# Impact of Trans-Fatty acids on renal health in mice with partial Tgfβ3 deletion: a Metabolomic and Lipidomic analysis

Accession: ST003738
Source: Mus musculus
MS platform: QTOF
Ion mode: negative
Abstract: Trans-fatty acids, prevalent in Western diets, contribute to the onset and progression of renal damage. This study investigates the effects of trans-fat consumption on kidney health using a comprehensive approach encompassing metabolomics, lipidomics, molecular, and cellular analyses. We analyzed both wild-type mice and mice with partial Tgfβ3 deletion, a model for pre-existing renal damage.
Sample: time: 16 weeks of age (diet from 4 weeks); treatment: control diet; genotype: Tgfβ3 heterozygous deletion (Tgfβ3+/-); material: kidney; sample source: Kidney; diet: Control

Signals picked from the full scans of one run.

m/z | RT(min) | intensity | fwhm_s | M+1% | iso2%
733.550 | 11.98 | 4.4e3 | 25 | - | -
373.954 | 12.03 | 8.3e3 | 242 | 32 | -
744.563 | 12.13 | 5.4e3 | 13 | - | -
375.951 | 12.16 | 4.0e3 | 171 | - | -
580.495 | 12.23 | 2.2e4 | 14 | 40 | 9
125.873 | 12.38 | 6.3e3 | 266 | - | -
782.533 | 12.45 | 4.5e3 | 20 | 47 | 18
458.003 | 12.53 | 6.4e3 | 255 | - | -
760.492 | 12.56 | 7.0e3 | 20 | 52 | -
884.543 | 12.56 | 4.9e3 | 29 | - | -
878.515 | 12.56 | 4.0e3 | 26 | 47 | -
309.963 | 12.58 | 6.7e3 | 366 | - | -
951.527 | 12.58 | 3.8e3 | 28 | 48 | 19
747.569 | 12.60 | 5.1e5 | 25 | 41 | 9
815.554 | 12.61 | 3.5e4 | 26 | 45 | -
687.545 | 12.61 | 1.5e4 | 25 | 43 | 11
892.488 | 12.61 | 5.4e3 | 24 | 85 | -
780.517 | 12.61 | 4.3e3 | 16 | 52 | -
799.532 | 12.61 | 3.9e3 | 28 | - | -
883.540 | 12.63 | 9.6e3 | 26 | - | -
384.984 | 12.68 | 5.4e3 | 258 | - | -
712.492 | 12.71 | 5.2e3 | 18 | - | -
737.534 | 12.71 | 4.4e3 | 18 | - | -
736.492 | 12.73 | 1.6e4 | 20 | 46 | 15
338.984 | 12.80 | 4.9e3 | 259 | - | -
771.518 | 13.01 | 3.8e3 | 44 | - | -
294.994 | 13.03 | 3.9e3 | 254 | - | -
750.530 | 13.08 | 8.1e3 | 37 | 49 | -
881.518 | 13.18 | 1.7e4 | 17 | 49 | -
158.979 | 13.18 | 3.7e3 | 444 | - | -
824.544 | 13.23 | 4.6e3 | 36 | 55 | -
833.518 | 13.25 | 9.1e3 | 18 | 50 | 19
786.508 | 13.26 | 8.4e3 | 20 | 50 | -
688.492 | 13.28 | 4.8e3 | 17 | 39 | 16
857.519 | 13.35 | 3.0e4 | 18 | 48 | 15
800.544 | 13.40 | 6.8e3 | 49 | 52 | -
599.501 | 13.43 | 4.4e3 | 14 | 45 | -
582.511 | 13.45 | 7.6e4 | 12 | 35 | 8
681.427 | 13.45 | 1.1e4 | 13 | 42 | 12
808.549 | 13.45 | 9.5e3 | 26 | 50 | -
671.398 | 13.45 | 6.3e3 | 13 | 40 | 39
572.482 | 13.45 | 5.3e3 | 12 | 39 | 36
536.505 | 13.45 | 4.3e3 | 12 | 39 | -
874.560 | 13.46 | 8.1e3 | 22 | 53 | -
750.583 | 13.46 | 6.4e3 | 18 | - | -
844.532 | 13.60 | 4.0e3 | 23 | 56 | -
776.545 | 13.63 | 4.6e4 | 22 | - | -
777.548 | 13.68 | 2.0e4 | 22 | 29 | -
898.482 | 13.73 | 4.1e3 | 14 | 59 | -
762.510 | 13.75 | 1.7e5 | 12 | 44 | 11
830.495 | 13.75 | 1.3e4 | 12 | 56 | 15
834.564 | 13.80 | 6.8e3 | 40 | 55 | 26
714.508 | 13.83 | 4.6e4 | 14 | 41 | 11
918.547 | 13.83 | 2.2e4 | 21 | 49 | -
850.563 | 13.85 | 3.5e5 | 20 | 48 | -
809.519 | 13.88 | 1.0e4 | 20 | 48 | -
986.534 | 13.88 | 5.4e3 | 27 | - | -
738.510 | 13.91 | 3.7e5 | 15 | 41 | 9
806.495 | 13.91 | 2.4e4 | 16 | 47 | -
1044.932 | 13.93 | 1.4e4 | 406 | - | -
149.008 | 13.93 | 7.1e3 | 421 | - | -
874.483 | 13.93 | 6.9e3 | 18 | 51 | -
883.533 | 13.93 | 5.6e3 | 35 | 59 | -
980.937 | 13.96 | 5.0e3 | 455 | - | -
802.563 | 14.03 | 2.5e5 | 30 | 44 | 10
859.533 | 14.03 | 6.2e3 | 24 | 55 | 24
894.547 | 14.06 | 1.9e4 | 28 | 51 | -
870.547 | 14.06 | 1.5e4 | 33 | 49 | -
962.534 | 14.06 | 5.2e3 | 28 | - | -
826.563 | 14.08 | 3.2e5 | 26 | 45 | -
902.113 | 14.10 | 5.0e3 | 106 | - | -
938.534 | 14.10 | 4.2e3 | 33 | - | -
745.502 | 14.10 | 3.9e3 | 41 | - | -
770.512 | 14.15 | 1.7e4 | 17 | 55 | -
903.114 | 14.21 | 4.1e3 | 120 | - | -
822.564 | 14.21 | 4.1e3 | 26 | 58 | -
788.525 | 14.31 | 1.2e5 | 12 | 46 | 13
867.539 | 14.31 | 4.0e3 | 19 | 65 | -
856.511 | 14.33 | 9.5e3 | 12 | 57 | 22
690.507 | 14.36 | 6.7e3 | 13 | 50 | 12
876.575 | 14.40 | 1.6e4 | 19 | 56 | -
740.524 | 14.41 | 5.4e4 | 16 | 43 | 12
808.511 | 14.41 | 5.1e3 | 19 | - | -
775.597 | 14.43 | 1.6e4 | 20 | 45 | 14
835.536 | 14.45 | 6.6e3 | 28 | - | -
900.498 | 14.45 | 5.4e3 | 20 | 48 | -
764.526 | 14.46 | 2.6e5 | 15 | 43 | 10
832.511 | 14.48 | 1.8e4 | 18 | 49 | -
843.540 | 14.55 | 9.1e3 | 24 | 60 | 22
718.538 | 14.56 | 9.1e3 | 38 | 48 | -
778.563 | 14.58 | 5.4e5 | 28 | 42 | 9
846.548 | 14.58 | 3.1e4 | 28 | 44 | 13
914.534 | 14.60 | 8.6e3 | 29 | 43 | -
920.561 | 14.60 | 4.7e3 | 43 | 57 | 18
852.576 | 14.61 | 5.9e4 | 36 | 46 | -
762.565 | 14.63 | 7.6e3 | 36 | 46 | -
896.562 | 14.65 | 6.0e3 | 33 | - | -
991.038 | 14.65 | 4.2e3 | 12 | 106 | -
721.502 | 14.66 | 8.9e3 | 29 | - | -
768.537 | 14.68 | 4.0e3 | 31 | - | -
746.514 | 14.75 | 1.5e5 | 13 | 43 | -
828.576 | 14.75 | 8.1e4 | 29 | 47 | 13
814.500 | 14.75 | 1.1e4 | 15 | - | -
815.504 | 14.80 | 5.5e3 | 15 | - | -
752.523 | 14.81 | 1.0e4 | 13 | 51 | 17
782.497 | 14.86 | 1.2e4 | 48 | - | -
698.513 | 14.90 | 1.3e4 | 15 | 43 | -
722.515 | 14.91 | 1.9e5 | 13 | 42 | 9
790.503 | 14.93 | 1.3e4 | 15 | 47 | 15
783.500 | 14.93 | 5.6e3 | 50 | - | -
858.489 | 14.93 | 4.5e3 | 15 | 51 | 30
716.524 | 14.96 | 2.9e4 | 16 | 42 | -
784.508 | 14.96 | 4.6e3 | 21 | 40 | -
810.563 | 14.98 | 8.6e3 | 23 | - | -
869.554 | 15.01 | 3.9e3 | 17 | - | -
811.567 | 15.03 | 4.2e3 | 23 | - | -
836.583 | 15.05 | 3.1e5 | 28 | 48 | -
909.549 | 15.08 | 2.4e4 | 17 | 51 | -
904.568 | 15.08 | 1.9e4 | 30 | 51 | 18
972.554 | 15.08 | 5.1e3 | 33 | 59 | 21
838.588 | 15.10 | 3.6e4 | 29 | - | -
940.550 | 15.10 | 4.8e3 | 34 | 58 | 22
923.630 | 15.10 | 3.7e3 | 13 | 50 | 19
804.578 | 15.11 | 2.8e5 | 30 | 43 | 11
872.563 | 15.11 | 1.8e4 | 33 | 49 | 15
911.555 | 15.15 | 3.9e3 | 20 | 30 | -
861.551 | 15.18 | 1.3e4 | 20 | 52 | -
840.516 | 15.25 | 7.8e3 | 18 | - | -
885.552 | 15.26 | 2.8e5 | 20 | 47 | 12
772.530 | 15.26 | 9.8e4 | 15 | 47 | 11
789.585 | 15.30 | 5.7e3 | 32 | - | -
841.520 | 15.30 | 4.0e3 | 17 | - | -
953.536 | 15.31 | 1.2e4 | 22 | 53 | 19
812.581 | 15.35 | 2.8e4 | 25 | - | -
788.580 | 15.35 | 1.2e4 | 31 | - | -
748.527 | 15.40 | 6.1e4 | 20 | 43 | 15
860.579 | 15.40 | 5.7e3 | 19 | - | -
813.584 | 15.41 | 1.3e4 | 25 | - | -
816.514 | 15.45 | 5.1e3 | 18 | 52 | 20
790.541 | 15.48 | 1.2e5 | 10 | 48 | 13
725.532 | 15.48 | 5.4e3 | 15 | 29 | -
858.526 | 15.50 | 1.1e4 | 11 | 50 | -
862.596 | 15.53 | 1.9e4 | 24 | 50 | -
760.518 | 15.53 | 4.4e3 | 48 | 48 | -
742.540 | 15.56 | 6.6e4 | 14 | 40 | 14
224.029 | 15.60 | 8.8e3 | 295 | - | -
239.060 | 15.63 | 1.1e4 | 402 | - | -
225.026 | 15.63 | 5.0e3 | 294 | - | -
766.542 | 15.65 | 8.9e5 | 18 | 48 | 11
834.527 | 15.65 | 7.2e4 | 19 | 47 | -
223.028 | 15.65 | 4.1e4 | 469 | - | -
902.514 | 15.65 | 1.8e4 | 18 | 48 | 16
912.467 | 15.65 | 9.6e3 | 18 | 44 | 29
911.461 | 15.65 | 9.0e3 | 18 | - | -
970.500 | 15.65 | 5.8e3 | 23 | - | -
896.497 | 15.65 | 5.2e3 | 20 | 81 | -
980.455 | 15.66 | 4.2e3 | 19 | 45 | 32
878.591 | 15.75 | 3.2e4 | 33 | 51 | -
91.022 | 15.75 | 6.7e3 | 288 | 11 | -
165.041 | 15.81 | 4.8e3 | 331 | - | -
899.580 | 15.85 | 3.7e3 | 42 | - | -
830.592 | 15.90 | 9.1e4 | 32 | 45 | 13
898.578 | 15.90 | 7.3e3 | 37 | - | -
764.581 | 15.91 | 3.5e4 | 37 | 41 | -
922.578 | 15.91 | 9.3e3 | 32 | 56 | -
854.593 | 15.96 | 1.2e5 | 28 | 49 | -
887.565 | 15.98 | 5.6e4 | 21 | 49 | 14
808.606 | 15.98 | 1.1e4 | 50 | 50 | -
700.529 | 16.00 | 3.5e4 | 17 | 44 | -
976.131 | 16.06 | 4.1e3 | 116 | 72 | 64
702.539 | 16.08 | 5.5e3 | 20 | 34 | -
793.558 | 16.08 | 5.2e3 | 19 | - | -
816.656 | 16.10 | 7.0e3 | 10 | 48 | 14
862.660 | 16.10 | 5.9e3 | 11 | 63 | 21
860.590 | 16.11 | 7.6e3 | 16 | 55 | -
1005.053 | 16.20 | 5.4e3 | 13 | 108 | -
762.369 | 16.21 | 4.6e3 | 22 | - | -
839.598 | 16.23 | 1.0e4 | 65 | - | -
753.473 | 16.23 | 9.0e3 | 17 | 48 | -
772.398 | 16.23 | 8.5e3 | 19 | - | -
782.426 | 16.25 | 5.8e3 | 15 | 51 | -
727.475 | 16.26 | 6.4e3 | 17 | - | -
773.401 | 16.28 | 3.7e3 | 21 | - | -
832.510 | 16.31 | 8.5e3 | 69 | - | -
810.530 | 16.35 | 9.1e4 | 64 | 44 | 13
886.606 | 16.38 | 7.8e3 | 16 | - | -
786.528 | 16.43 | 7.4e3 | 69 | - | -
774.545 | 16.45 | 9.6e4 | 14 | 44 | 12
792.557 | 16.45 | 1.7e4 | 16 | 47 | 19
842.531 | 16.45 | 9.0e3 | 15 | 55 | -
1175.775 | 16.45 | 4.6e3 | 14 | 75 | 35
803.628 | 16.46 | 1.7e4 | 25 | 52 | 15
790.597 | 16.50 | 4.4e4 | 41 | - | -
780.556 | 16.50 | 6.2e3 | 17 | 48 | 20
833.514 | 16.50 | 4.4e3 | 70 | - | -
791.600 | 16.55 | 2.0e4 | 41 | 35 | -
727.546 | 16.56 | 5.3e3 | 22 | - | -
858.594 | 16.60 | 4.4e3 | 49 | 54 | -
750.545 | 16.61 | 1.1e5 | 14 | 44 | 11
806.591 | 16.61 | 2.1e4 | 37 | 43 | -
726.544 | 16.61 | 1.2e4 | 19 | - | -
818.531 | 16.61 | 1.1e4 | 16 | 47 | 19
886.532 | 16.61 | 3.7e3 | 17 | - | -
744.554 | 16.65 | 1.6e4 | 17 | 47 | -
856.605 | 16.66 | 1.9e4 | 44 | 47 | -
878.603 | 16.75 | 4.5e4 | 17 | 48 | 32
779.489 | 16.76 | 7.1e3 | 16 | 49 | 17
798.413 | 16.80 | 7.9e3 | 18 | 49 | 42
808.442 | 16.81 | 5.2e3 | 15 | 50 | 18
753.490 | 16.81 | 5.1e3 | 18 | 46 | 14
788.385 | 16.81 | 5.0e3 | 19 | 46 | 72
794.569 | 16.91 | 1.0e4 | 16 | 50 | -
638.573 | 16.93 | 5.1e3 | 12 | 41 | -
840.607 | 16.96 | 4.0e3 | 91 | 48 | -
458.002 | 17.03 | 4.0e3 | 119 | - | -
864.611 | 17.10 | 8.6e3 | 34 | - | -
384.983 | 17.10 | 3.9e3 | 120 | - | -
900.593 | 17.11 | 5.7e3 | 36 | 52 | 17
832.608 | 17.13 | 5.3e4 | 36 | 46 | 13
865.615 | 17.15 | 4.2e3 | 39 | 32 | -
862.606 | 17.18 | 8.4e3 | 19 | 56 | -
829.645 | 17.23 | 2.4e4 | 32 | 54 | 16
1016.724 | 17.23 | 7.8e3 | 12 | 61 | 23
764.385 | 17.25 | 6.8e3 | 20 | 45 | 76
828.656 | 17.25 | 4.5e3 | 13 | - | -
774.414 | 17.26 | 1.0e4 | 18 | 48 | 44
755.489 | 17.28 | 8.8e3 | 15 | 43 | 12
729.490 | 17.28 | 6.1e3 | 16 | 41 | 16
784.442 | 17.30 | 5.8e3 | 15 | 49 | 15
776.559 | 17.40 | 8.1e3 | 18 | 46 | -
849.669 | 17.43 | 3.9e3 | 26 | 57 | -
888.622 | 17.46 | 3.9e3 | 16 | 60 | 27
855.660 | 17.55 | 3.0e4 | 27 | 51 | -
763.505 | 17.55 | 4.6e3 | 12 | 44 | 16
664.589 | 17.56 | 2.4e4 | 11 | 45 | 11
373.954 | 17.56 | 3.8e3 | 28 | - | -
728.559 | 17.61 | 5.8e3 | 17 | 51 | -
892.618 | 17.63 | 1.8e4 | 14 | 48 | 21
844.687 | 17.63 | 3.8e3 | 11 | 59 | 23
790.400 | 17.75 | 6.4e3 | 14 | 52 | 80
800.429 | 17.78 | 8.2e3 | 20 | 51 | 48
755.505 | 17.78 | 5.1e3 | 15 | 47 | -
781.504 | 17.80 | 7.4e3 | 16 | 53 | 18
810.456 | 17.80 | 6.3e3 | 17 | 49 | -
690.604 | 17.81 | 2.8e4 | 13 | 51 | 12
1094.929 | 17.81 | 9.8e3 | 224 | - | -
805.505 | 17.85 | 4.3e3 | 14 | - | -
854.672 | 17.86 | 5.6e3 | 12 | - | -
779.501 | 17.86 | 5.0e3 | 14 | 53 | -
834.458 | 17.86 | 4.3e3 | 13 | 60 | 17
824.429 | 17.90 | 6.1e3 | 17 | 47 | 45
814.400 | 17.91 | 4.2e3 | 18 | - | -
888.623 | 17.96 | 1.6e4 | 16 | 53 | 23
874.697 | 18.03 | 3.8e3 | 13 | - | -
789.545 | 18.08 | 5.0e3 | 102 | 35 | -
843.659 | 18.13 | 7.0e3 | 22 | 56 | -
899.646 | 18.23 | 9.0e3 | 28 | 50 | -
831.660 | 18.25 | 7.7e4 | 26 | 49 | 13
788.544 | 18.30 | 1.0e4 | 123 | - | -
678.604 | 18.30 | 5.5e3 | 12 | 53 | 16
666.605 | 18.45 | 2.5e4 | 11 | 47 | 12
765.521 | 18.45 | 4.8e3 | 11 | 59 | 21
906.634 | 18.53 | 2.2e4 | 16 | 55 | 24
856.686 | 18.66 | 9.2e3 | 13 | - | -
791.537 | 18.70 | 5.5e3 | 11 | - | -
692.620 | 18.71 | 3.4e4 | 11 | 45 | 12
925.662 | 18.90 | 7.4e3 | 70 | - | -
890.639 | 18.91 | 1.1e4 | 19 | 53 | 21
857.676 | 18.98 | 6.2e4 | 66 | - | -
692.621 | 19.03 | 6.2e4 | 11 | 44 | 11
858.679 | 19.03 | 3.1e4 | 65 | - | -
791.537 | 19.03 | 9.6e3 | 11 | 53 | 16
781.507 | 19.03 | 6.5e3 | 12 | 58 | 52
709.610 | 19.03 | 6.5e3 | 10 | 43 | 12
682.591 | 19.03 | 6.0e3 | 11 | 56 | 44
926.665 | 19.08 | 4.1e3 | 74 | - | -
712.645 | 19.10 | 4.3e3 | 12 | 56 | -
680.620 | 19.16 | 7.6e3 | 11 | 47 | -
845.675 | 19.33 | 1.1e4 | 47 | - | -
846.678 | 19.43 | 6.1e3 | 44 | 31 | -
373.954 | 19.48 | 5.5e3 | 212 | - | -
793.552 | 19.81 | 7.3e3 | 11 | 55 | 16
783.523 | 19.81 | 4.7e3 | 12 | 60 | 50
684.607 | 19.81 | 4.6e3 | 11 | 46 | 37
711.626 | 19.81 | 3.9e3 | 11 | 52 | 17
694.636 | 19.83 | 5.1e4 | 10 | 48 | 12
859.691 | 20.05 | 4.3e4 | 46 | 50 | -
927.677 | 20.06 | 6.8e3 | 51 | 54 | 19
918.670 | 20.35 | 6.0e3 | 16 | 59 | 25
180.972 | 21.05 | 3.8e3 | 13 | - | -
100.934 | 21.31 | 2.5e4 | 1480 | - | -
101.950 | 22.48 | 1.0e4 | 539 | - | -
144.992 | 22.53 | 5.2e3 | 107 | - | -
142.993 | 22.56 | 5.5e3 | 126 | - | -
194.989 | 22.63 | 7.6e3 | 121 | - | -
192.991 | 22.63 | 7.3e3 | 697 | - | -
244.985 | 22.65 | 5.2e3 | 106 | - | -
394.976 | 22.66 | 4.3e3 | 120 | - | -
228.990 | 22.66 | 4.2e3 | 156 | - | -
130.993 | 22.71 | 5.4e4 | 138 | - | -
180.989 | 22.71 | 4.6e4 | 133 | - | -
242.986 | 22.71 | 8.1e3 | 148 | - | -
331.983 | 22.75 | 8.1e3 | 115 | - | -
431.976 | 22.75 | 7.7e3 | 202 | - | -
392.976 | 22.75 | 6.2e3 | 108 | 13 | -
444.972 | 22.75 | 5.1e3 | 164 | - | -
230.986 | 22.76 | 8.9e4 | 135 | 6 | -
442.973 | 22.76 | 4.8e3 | 149 | - | -
644.959 | 22.78 | 2.6e4 | 489 | - | -
544.966 | 22.78 | 1.3e4 | 281 | 15 | -
280.983 | 22.80 | 1.2e5 | 119 | - | -
380.977 | 22.80 | 9.6e4 | 154 | - | -
430.974 | 22.80 | 8.2e4 | 216 | - | -
480.970 | 22.80 | 7.1e4 | 232 | 10 | -
342.980 | 22.80 | 7.3e3 | 125 | - | -
492.970 | 22.80 | 3.9e3 | 113 | - | -
330.980 | 22.81 | 1.1e5 | 141 | - | -
530.967 | 22.83 | 5.6e4 | 243 | 11 | -
580.964 | 22.85 | 4.5e4 | 278 | 12 | -
292.983 | 22.85 | 9.2e3 | 109 | - | -
381.980 | 22.85 | 7.3e3 | 205 | - | -
281.986 | 22.85 | 7.1e3 | 122 | - | -
494.969 | 22.86 | 8.7e3 | 209 | 14 | -
594.963 | 22.88 | 2.0e4 | 237 | - | -
98.956 | 22.88 | 6.5e3 | 241 | - | -
645.962 | 22.90 | 3.9e3 | 246 | - | -
168.989 | 23.01 | 4.8e3 | 537 | - | -
118.993 | 23.01 | 4.2e3 | 674 | - | -
694.956 | 23.03 | 3.3e4 | 514 | - | -
744.953 | 23.06 | 3.5e4 | 725 | 16 | -
630.960 | 23.08 | 3.4e4 | 737 | 13 | 2
695.959 | 23.11 | 5.1e3 | 490 | - | -
278.987 | 23.20 | 4.0e3 | 183 | - | -
156.997 | 23.23 | 6.5e3 | 123 | 12 | -
180.973 | 25.21 | 5.1e3 | 16 | - | -
378.918 | 25.23 | 4.0e3 | 782 | - | -
235.927 | 25.26 | 8.9e3 | 775 | - | -
994.935 | 25.53 | 1.7e4 | 834 | - | -
125.873 | 25.53 | 8.9e3 | 482 | - | -
132.960 | 25.61 | 4.0e3 | 709 | - | -
304.913 | 25.68 | 6.6e3 | 671 | - | -
288.936 | 25.90 | 3.9e3 | 645 | - | -
180.973 | 25.91 | 6.0e3 | 17 | - | -
310.931 | 25.93 | 4.3e3 | 605 | - | -
995.938 | 25.95 | 3.9e3 | 784 | - | -
101.941 | 26.05 | 1.4e4 | 799 | - | -
180.973 | 26.41 | 6.4e3 | 15 | - | -
127.870 | 26.83 | 6.1e3 | 469 | - | -
145.934 | 26.90 | 1.3e4 | 741 | - | -
180.974 | 27.13 | 5.7e3 | 10 | - | -
180.974 | 27.55 | 6.0e3 | 26 | - | -
180.974 | 28.10 | 6.6e3 | 34 | - | -
838.939 | 29.31 | 4.4e3 | 472 | 25 | -
221.947 | 29.75 | 9.4e3 | 771 | - | -
888.936 | 29.90 | 4.4e3 | 403 | - | -
101.950 | 30.18 | 7.3e3 | 9 | - | -
383.982 | 30.31 | 6.1e3 | 299 | - | -
101.950 | 30.48 | 6.5e3 | 10 | - | -
373.953 | 30.48 | 3.7e3 | 192 | - | -
938.933 | 30.58 | 3.9e3 | 318 | - | -
101.950 | 30.75 | 6.4e3 | 7 | - | -
101.950 | 31.18 | 7.1e3 | 10 | - | -
180.974 | 31.31 | 8.7e3 | 247 | - | -
134.865 | 31.43 | 5.2e3 | 337 | - | -
136.984 | 31.45 | 5.9e3 | 249 | - | -
132.868 | 31.48 | 3.9e3 | 342 | - | -
119.036 | 32.23 | 8.2e3 | 1046 | - | -
248.961 | 32.25 | 9.7e3 | 53 | - | -
384.935 | 32.28 | 4.9e3 | 42 | - | -
316.948 | 32.30 | 8.0e3 | 48 | - | -
520.909 | 32.31 | 4.2e3 | 34 | - | -
966.001 | 32.33 | 9.7e4 | 1201 | 18 | -
452.922 | 32.33 | 4.0e3 | 38 | - | -
588.897 | 32.34 | 4.5e3 | 29 | - | -
102.975 | 32.38 | 4.2e3 | 284 | - | -
160.893 | 32.46 | 3.8e3 | 104 | - | -
805.984 | 32.49 | 4.3e3 | 1093 | - | -
394.891 | 32.61 | 5.3e3 | 41 | - | -
326.903 | 32.61 | 3.7e3 | 45 | - | -
121.029 | 32.68 | 2.4e4 | 8 | 7 | -
93.035 | 32.68 | 9.3e3 | 8 | - | -
151.040 | 32.68 | 5.3e3 | 7 | - | -
162.893 | 32.68 | 5.2e3 | 99 | - | -
204.941 | 32.68 | 3.9e3 | 85 | - | -
289.087 | 32.69 | 2.4e4 | 9 | 19 | -
197.061 | 32.69 | 9.7e3 | 7 | 20 | -
189.932 | 32.69 | 8.6e3 | 37 | - | -
92.027 | 32.69 | 7.8e3 | 8 | - | -
213.056 | 32.71 | 2.6e4 | 8 | 14 | -
114.989 | 32.71 | 1.4e4 | 19 | - | -
101.950 | 32.71 | 1.2e4 | 131 | - | -
320.886 | 32.71 | 8.6e3 | 7 | - | -
319.889 | 32.71 | 7.9e3 | 6 | - | -
174.956 | 32.73 | 7.1e4 | 9 | 4 | -
130.966 | 32.73 | 4.3e4 | 8 | 2 | -
304.914 | 32.73 | 2.1e4 | 5 | 9 | -
409.108 | 32.73 | 1.0e4 | 9 | 31 | -
288.936 | 32.73 | 9.7e3 | 5 | 23 | 13
242.943 | 32.73 | 8.0e3 | 22 | - | -
134.865 | 32.73 | 5.0e3 | 16 | - | -
